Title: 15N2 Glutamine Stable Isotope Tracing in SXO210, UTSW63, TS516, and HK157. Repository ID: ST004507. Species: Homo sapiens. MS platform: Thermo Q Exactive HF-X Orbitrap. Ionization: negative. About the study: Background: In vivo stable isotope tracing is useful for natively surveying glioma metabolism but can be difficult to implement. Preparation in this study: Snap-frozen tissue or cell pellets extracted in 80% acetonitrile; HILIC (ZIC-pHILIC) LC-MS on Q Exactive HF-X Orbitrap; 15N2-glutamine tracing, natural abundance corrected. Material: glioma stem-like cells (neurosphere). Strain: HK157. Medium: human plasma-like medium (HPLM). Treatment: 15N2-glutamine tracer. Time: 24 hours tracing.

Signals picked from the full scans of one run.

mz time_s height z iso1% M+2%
293.984 601 4.7e4 - - -
625.936 601 3.9e4 - - -
237.091 601 3.7e4 - - -
402.995 601 3.7e4 - - -
133.014 603 7.3e5 - - -
135.031 603 4.1e4 - - -
609.961 603 3.8e4 - - -
236.023 604 1.6e5 - - -
529.964 604 1.0e5 - - -
263.973 604 8.7e4 - - -
509.975 604 4.9e4 - - -
384.985 604 4.3e4 - - -
164.994 604 3.6e4 - - -
551.946 605 4.3e4 - - -
384.985 606 4.5e4 - - -
195.008 606 4.3e4 - - -
418.901 606 3.8e4 - - -
116.928 607 3.1e5 - - -
234.921 607 4.2e4 - - -
196.005 607 4.1e4 - - -
132.982 608 4.1e4 - - -
262.955 610 2.2e5 - - -
181.000 610 1.1e5 - - -
278.929 610 6.4e4 - - -
440.883 611 4.2e4 - - -
156.944 612 4.2e4 - - -
220.887 613 1.0e5 - - -
236.918 613 9.7e4 - - -
310.902 613 5.2e4 - - -
426.961 613 4.3e4 - - -
248.057 613 3.6e4 - - -
185.010 614 7.6e5 - - -
168.981 614 5.4e5 - - -
235.953 614 1.3e5 - - -
286.912 614 1.2e5 - - -
400.924 614 4.0e4 - - -
144.975 616 5.8e4 - - -
265.048 616 4.8e4 - - -
172.953 616 3.8e4 - - -
232.979 617 2.4e5 - - -
